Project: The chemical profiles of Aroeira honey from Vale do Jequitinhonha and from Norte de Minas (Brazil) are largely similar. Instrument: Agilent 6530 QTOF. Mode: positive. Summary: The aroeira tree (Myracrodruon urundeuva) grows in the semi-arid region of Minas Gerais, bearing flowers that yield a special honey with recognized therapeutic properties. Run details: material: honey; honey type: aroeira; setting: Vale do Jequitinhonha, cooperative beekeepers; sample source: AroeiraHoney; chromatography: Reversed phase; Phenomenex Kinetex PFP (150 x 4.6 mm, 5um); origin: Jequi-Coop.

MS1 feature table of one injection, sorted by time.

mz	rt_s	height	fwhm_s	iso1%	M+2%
122.095	390	4.2e3	3	-	-
266.129	390	2.0e3	8	-	-
232.152	390	1.5e3	9	-	-
218.082	390	1.5e3	4	-	-
418.035	391	2.5e3	13	-	-
150.091	391	1.9e3	11	-	-
368.095	391	1.5e3	2	-	-
721.215	391	1.5e3	10	-	-
250.107	391	1.3e3	10	-	-
209.099	391	1.3e3	8	-	-
402.063	391	2.9e3	8	-	-
546.149	391	2.2e3	6	-	-
331.147	391	1.9e3	11	-	-
236.090	391	1.2e3	5	-	-
127.039	392	2.9e3	18	-	-
262.107	392	1.4e3	6	-	-
388.077	392	1.3e3	9	-	-
311.077	392	1.1e3	11	-	-
162.090	392	4.7e3	14	-	-
709.190	392	3.7e3	8	42	-
276.054	392	2.5e3	14	-	-
312.188	392	2.2e3	5	-	-
143.057	392	1.9e3	15	-	-
700.231	392	1.8e3	10	-	-
202.085	392	1.3e3	7	-	-
420.033	392	1.1e3	12	-	-
280.118	393	3.3e3	5	-	-
244.098	393	2.2e3	16	-	-
298.128	393	2.0e3	6	-	-
708.179	393	1.3e3	9	-	-
217.104	393	1.3e3	14	-	-
144.080	393	2.5e3	13	-	-
464.061	393	2.1e3	14	-	-
220.096	393	1.5e3	7	-	-
268.118	394	2.5e3	5	-	-
679.232	394	1.7e3	10	50	-
232.097	394	1.5e3	10	-	-
699.230	394	4.6e3	10	-	-
715.200	394	2.9e3	10	-	-
501.157	394	2.2e3	5	-	-
222.112	394	1.7e3	7	-	-
228.102	394	1.4e3	13	-	-
293.174	394	1.4e3	7	-	-
753.154	394	1.3e3	6	50	-
1042.322	394	1.2e3	10	-	-
204.100	394	1.1e3	14	-	-
332.111	395	4.8e3	9	-	-
382.058	395	2.7e3	11	-	-
677.240	395	2.0e3	7	-	-
320.111	395	1.5e3	5	-	-
230.078	395	1.5e3	11	-	-
397.115	395	1.1e3	6	-	-
529.153	395	2.9e3	6	33	-
405.174	395	2.6e3	9	-	-
1104.245	395	2.1e3	5	54	34
547.141	395	2.0e3	6	32	-
730.165	395	1.5e3	7	-	-
734.190	395	1.5e3	6	-	-
387.085	395	1.5e3	5	-	-
375.122	395	1.4e3	5	-	-
470.164	395	1.1e3	6	-	-
255.982	396	3.6e3	5	16	-
701.212	396	3.4e3	5	37	-
518.212	396	3.3e3	4	52	-
515.185	396	2.6e3	7	-	-
731.170	396	2.1e3	12	38	41
553.147	396	2.1e3	6	-	-
250.039	396	1.9e3	6	-	-
549.161	396	1.9e3	5	-	-
517.176	396	1.8e3	6	-	-
542.185	396	1.7e3	4	-	-
572.140	396	1.6e3	4	-	-
368.098	396	1.5e3	6	-	-
855.270	396	1.4e3	6	48	-
386.086	396	1.3e3	13	-	-
1050.328	396	1.2e3	8	51	-
384.097	396	1.1e3	3	-	-
148.075	396	4.9e3	6	-	-
723.195	396	3.1e3	4	44	-
539.160	396	2.7e3	5	-	-
391.095	396	2.3e3	6	-	-
407.066	396	1.9e3	4	-	-
752.150	396	1.9e3	7	-	-
569.121	396	1.8e3	6	-	-
556.170	396	1.7e3	4	-	-
117.057	396	1.7e3	7	-	-
550.161	396	1.6e3	5	-	-
387.164	396	1.5e3	6	-	-
101.038	396	1.3e3	5	-	-
546.142	396	1.3e3	9	-	-
234.062	396	1.3e3	5	-	-
314.099	396	1.2e3	10	-	-
559.162	396	1.2e3	4	-	-
740.204	396	1.1e3	5	-	-
750.165	396	1.1e3	5	-	-
543.186	396	1.1e3	4	-	-
353.133	397	3.6e3	6	32	29
528.144	397	2.5e3	9	-	-
549.169	397	2.1e3	3	-	-
302.009	397	2.0e3	6	-	-
499.167	397	1.8e3	6	-	-
373.106	397	1.6e3	16	-	-
421.059	397	1.3e3	5	-	-
554.151	397	1.3e3	9	-	-
188.068	397	3.6e3	5	-	-
492.198	397	3.6e3	9	22	-
381.050	397	1.8e3	9	-	-
257.979	397	1.6e3	4	-	-
896.244	397	1.4e3	7	-	-
299.113	397	1.3e3	4	-	-
333.111	397	1.3e3	12	-	-
392.098	398	1.1e3	4	-	-
753.152	398	1.5e3	3	-	-
168.091	398	1.2e3	8	-	-
339.105	399	4.2e3	8	-	-
266.130	399	1.2e3	10	-	-
109.943	399	1.2e3	5	-	-
491.255	399	1.1e3	4	-	-
392.094	400	1.5e3	3	-	-
454.173	400	1.3e3	6	-	-
310.078	400	1.3e3	6	-	-
266.127	400	1.2e3	7	-	-
256.099	400	1.2e3	3	-	-
140.954	400	1.2e3	4	-	-
321.142	400	3.1e3	4	-	-
365.105	400	1.8e3	8	-	-
274.111	400	1.4e3	8	-	-
365.107	401	1.7e3	11	-	-
156.077	401	1.1e3	6	-	-
162.088	402	2.3e3	5	-	-
190.086	402	1.5e3	16	-	-
302.142	402	2.7e3	4	-	-
137.965	402	1.6e3	9	-	-
232.138	402	1.5e3	7	-	-
190.088	402	1.1e3	6	-	-
202.107	403	2.8e3	4	23	-
184.096	403	1.8e3	4	-	-
124.076	403	1.1e3	3	-	-
220.118	404	5.2e3	5	20	-
120.953	404	1.5e3	29	-	-
162.131	405	1.1e3	13	-	-
393.201	405	2.5e3	4	24	-
127.040	405	1.5e3	6	-	-
156.138	405	1.4e3	5	-	-
349.177	405	1.3e3	6	-	-
135.044	405	1.1e3	19	-	-
190.082	406	1.4e3	3	-	-
170.997	406	1.3e3	13	-	-
283.122	407	3.4e3	3	-	-
319.130	407	1.9e3	3	-	-
409.160	409	1.6e3	3	-	-
185.112	409	1.1e3	6	-	-
176.070	409	1.4e3	11	-	-
274.118	410	2.6e3	3	-	-
156.077	410	2.0e3	4	-	-
256.107	410	1.6e3	4	-	-
152.981	410	1.5e3	21	-	-
395.182	410	1.3e3	3	-	-
225.110	410	1.2e3	6	-	-
398.217	410	1.2e3	5	-	-
109.102	410	1.1e3	4	-	-
111.076	410	1.3e3	4	-	-
258.124	410	1.1e3	4	-	-
501.159	411	1.3e3	5	-	-
263.107	411	1.3e3	2	-	-
152.903	411	1.3e3	17	-	-
173.107	412	4.6e3	4	-	-
148.076	412	2.2e3	5	-	-
157.076	412	1.8e3	6	-	-
114.947	412	1.1e3	16	-	-
221.092	412	3.3e3	12	-	-
134.060	412	1.5e3	5	-	-
133.046	412	1.2e3	4	-	-
529.154	412	1.2e3	4	-	-
467.191	412	1.1e3	4	-	-
118.918	413	3.1e3	95	-	-
234.112	413	2.9e3	7	17	-
138.965	413	1.4e3	22	-	-
134.893	413	1.4e3	21	-	-
247.109	413	1.3e3	8	-	-
217.104	413	3.7e3	32	-	-
161.060	413	2.3e3	9	-	-
122.968	413	1.5e3	5	-	-
205.096	413	1.4e3	5	-	-
297.240	414	2.7e3	8	-	-
192.065	414	2.3e3	4	-	-
262.107	414	2.2e3	8	-	-
343.127	414	1.4e3	4	-	-
245.078	414	1.4e3	6	-	-
273.185	414	1.3e3	7	-	-
579.294	414	1.2e3	4	-	-
123.117	414	1.2e3	13	-	-
178.091	414	2.5e3	5	-	-
174.055	414	2.4e3	3	-	-
329.172	414	2.2e3	8	-	-
262.143	414	2.2e3	6	-	-
118.065	414	2.1e3	7	-	-
148.039	414	1.4e3	4	-	-
255.269	414	1.3e3	11	-	-
120.047	414	1.2e3	7	-	-
113.963	415	2.4e3	120	-	-
141.958	415	1.5e3	17	-	-
140.959	415	1.3e3	14	-	-
177.101	415	2.4e3	4	-	-
313.175	415	1.2e3	8	-	-
167.034	416	1.3e3	4	-	-
133.927	416	2.4e3	43	-	-
339.154	416	1.9e3	13	-	-
282.134	416	1.3e3	5	-	-
294.133	417	2.2e3	7	-	-
349.176	417	1.7e3	4	-	-
341.120	417	1.2e3	4	-	-
246.116	417	1.1e3	5	-	-
250.106	417	2.5e3	4	-	-
204.101	417	2.1e3	9	-	-
244.942	417	1.8e3	80	-	-
176.071	418	1.9e3	13	-	-
204.104	418	1.6e3	8	-	-
146.060	418	2.9e3	9	-	-
170.994	418	1.4e3	16	-	-
204.062	419	1.2e3	10	-	-
121.084	419	1.5e3	10	-	-
943.993	419	1.1e3	26	-	-
123.114	420	1.2e3	5	-	-
227.125	420	1.8e3	6	-	-
107.073	420	1.7e3	3	-	-
353.303	421	1.3e3	21	-	-
185.110	421	1.1e3	6	-	-
206.117	422	2.3e3	5	-	-
252.124	422	1.9e3	5	-	-
333.104	422	1.1e3	7	-	-
222.110	422	1.1e3	3	-	-
395.184	423	1.5e3	3	-	-
441.301	423	1.1e3	7	-	-
391.284	424	3.2e3	55	-	-
240.943	424	2.9e3	45	-	-
136.076	424	1.8e3	4	-	-
325.272	425	1.1e3	3	-	-
279.159	425	1.8e3	11	-	-
109.943	425	1.6e3	3	-	-
216.121	425	1.3e3	15	-	-
260.093	425	1.2e3	3	-	-
149.056	426	2.1e3	6	-	-
319.164	426	1.2e3	4	-	-
303.141	426	1.1e3	6	-	-
111.044	426	1.5e3	10	-	-
501.158	427	1.3e3	4	-	-
134.061	427	1.4e3	3	-	-
203.080	427	1.2e3	3	-	-
103.054	428	5.5e3	4	-	-
107.049	428	5.0e3	3	-	-
309.096	428	3.6e3	5	-	-
189.102	428	1.6e3	2	-	-
134.097	428	1.3e3	10	-	-
446.202	428	1.2e3	11	-	-
349.140	428	5.5e3	4	-	-
529.151	428	1.9e3	4	29	-
512.374	428	1.5e3	5	53	-
166.958	428	1.4e3	19	-	-
120.953	428	1.3e3	6	-	-
276.123	429	4.8e3	4	-	-
167.033	429	1.1e3	12	-	-
350.139	429	1.4e3	3	-	-
273.093	430	1.2e3	7	-	-
360.106	430	1.1e3	6	-	-
134.941	430	1.1e3	16	-	-
339.106	430	3.7e3	15	27	-
145.076	430	1.7e3	4	-	-
333.106	430	1.3e3	9	-	-
141.958	430	1.1e3	10	-	-
345.109	431	2.0e3	5	-	-
299.114	431	1.9e3	5	-	-
138.964	431	1.7e3	31	-	-
116.931	431	1.6e3	12	-	-
112.956	431	1.9e3	21	-	-
109.065	431	1.2e3	13	-	-
313.123	432	1.2e3	9	-	-
116.976	432	3.7e3	54	-	-
176.070	433	2.1e3	31	-	-
289.097	433	1.8e3	4	-	-
391.186	433	1.8e3	4	-	-
144.082	433	1.4e3	6	-	-
131.068	433	1.3e3	11	-	-
265.023	433	1.6e3	23	-	-
170.997	433	1.2e3	5	-	-
123.117	434	2.2e3	9	-	-
289.094	434	2.1e3	4	-	-
158.083	434	1.2e3	3	-	-
292.117	434	1.2e3	3	-	-
152.903	434	1.1e3	27	-	-
297.240	435	2.8e3	10	27	-
109.100	435	1.7e3	6	-	-
122.967	435	1.5e3	9	-	-
109.944	435	1.2e3	6	-	-
150.027	435	5.0e3	5	19	-
149.060	435	4.7e3	7	13	-
166.086	435	3.2e3	4	-	-
192.103	435	2.5e3	6	-	-
315.157	435	2.2e3	9	-	-
273.181	435	1.3e3	8	-	-
134.058	435	1.1e3	6	-	-
133.052	436	4.4e3	4	-	-
923.014	436	4.4e3	36	-	-
149.078	436	3.4e3	3	-	-
271.114	436	1.1e3	7	-	-
186.149	436	4.4e3	35	-	-
117.058	436	4.1e3	7	-	-
329.171	436	2.1e3	10	-	-
180.087	436	1.5e3	3	-	-
222.074	436	1.3e3	6	-	-
126.949	436	1.1e3	24	-	-
154.086	437	4.2e3	6	-	-
194.117	437	2.1e3	4	-	-
200.093	437	2.1e3	5	-	-
132.044	437	1.5e3	5	-	-
417.163	437	1.2e3	4	-	-
277.120	437	1.2e3	4	-	-
395.181	438	3.4e3	4	22	-
156.138	438	2.0e3	5	-	-
492.147	438	1.9e3	5	-	-
218.117	438	1.3e3	3	-	-
137.061	438	1.1e3	7	-	-
101.039	438	2.4e3	5	-	-
161.060	438	1.9e3	23	-	-
236.129	438	1.8e3	5	-	-
109.043	438	1.7e3	5	-	-
135.044	438	1.3e3	10	-	-
167.050	439	2.9e3	4	-	-
110.070	439	1.7e3	26	-	-
134.893	439	1.3e3	17	-	-
108.081	439	1.2e3	4	-	-
124.076	439	5.1e3	4	-	-
167.048	439	2.8e3	4	-	-
142.086	439	1.9e3	3	-	-
107.072	439	1.8e3	26	-	-
111.061	439	1.7e3	5	-	-
123.059	439	1.5e3	5	-	-
328.142	440	2.5e3	5	-	-
241.944	440	2.2e3	115	-	-
389.178	440	1.2e3	12	-	-
263.127	440	1.1e3	4	-	-
153.091	441	1.3e3	3	-	-
131.929	442	5.5e3	132	-	-
109.029	442	2.4e3	23	-	-
273.186	442	1.2e3	7	-	-
292.117	442	1.4e3	10	-	-
152.900	442	1.1e3	4	-	-
247.108	443	2.0e3	4	-	-
126.967	443	1.4e3	28	-	-
128.143	443	3.5e3	22	-	-
185.110	443	1.6e3	10	-	-
145.076	444	2.9e3	4	-	-
334.140	444	2.2e3	4	-	-
305.113	445	1.7e3	5	-	-
529.150	445	1.4e3	4	-	-
133.065	445	1.8e3	8	-	-
126.950	445	1.3e3	3	-	-
135.079	445	1.2e3	14	-	-
135.053	446	2.9e3	5	-	-
321.144	446	2.0e3	5	-	-
190.086	446	5.0e3	36	-	-
154.049	446	3.2e3	5	-	-
258.172	447	1.6e3	15	-	-
253.110	447	1.2e3	4	-	-
111.044	447	1.2e3	17	-	-
303.142	447	1.2e3	15	-	-
167.033	447	1.2e3	7	-	-
395.181	447	5.6e3	4	26	-
222.113	447	1.9e3	5	-	-
398.182	447	1.5e3	3	33	-
123.080	447	1.1e3	4	-	-
159.066	448	4.2e3	5	-	-
319.164	448	1.4e3	5	-	-
417.165	448	1.4e3	4	-	-
129.102	448	1.5e3	21	-	-
140.958	448	1.3e3	13	-	-
322.128	449	3.5e3	5	-	-
134.895	449	1.2e3	6	-	-
343.132	449	1.1e3	5	-	-
365.097	450	1.3e3	5	-	-
300.182	450	2.0e3	4	-	-
127.073	450	1.3e3	29	-	-
337.089	450	1.1e3	3	-	-
310.092	451	3.4e3	6	-	-
121.029	451	2.3e3	25	-	-
146.060	451	4.8e3	4	19	-
308.113	451	2.0e3	4	-	-
189.077	451	1.9e3	7	-	-
301.189	451	1.3e3	13	-	-
289.119	452	1.5e3	6	-	-
353.303	452	1.1e3	27	-	-
185.111	452	1.4e3	5	-	-
220.134	453	5.5e3	4	-	-
170.995	453	1.6e3	28	-	-
317.112	453	1.3e3	8	-	-
441.298	453	1.1e3	34	-	-
310.095	454	2.6e3	5	-	-
281.102	454	2.1e3	4	-	-
591.123	454	1.7e3	3	-	-
203.081	454	1.6e3	5	-	-
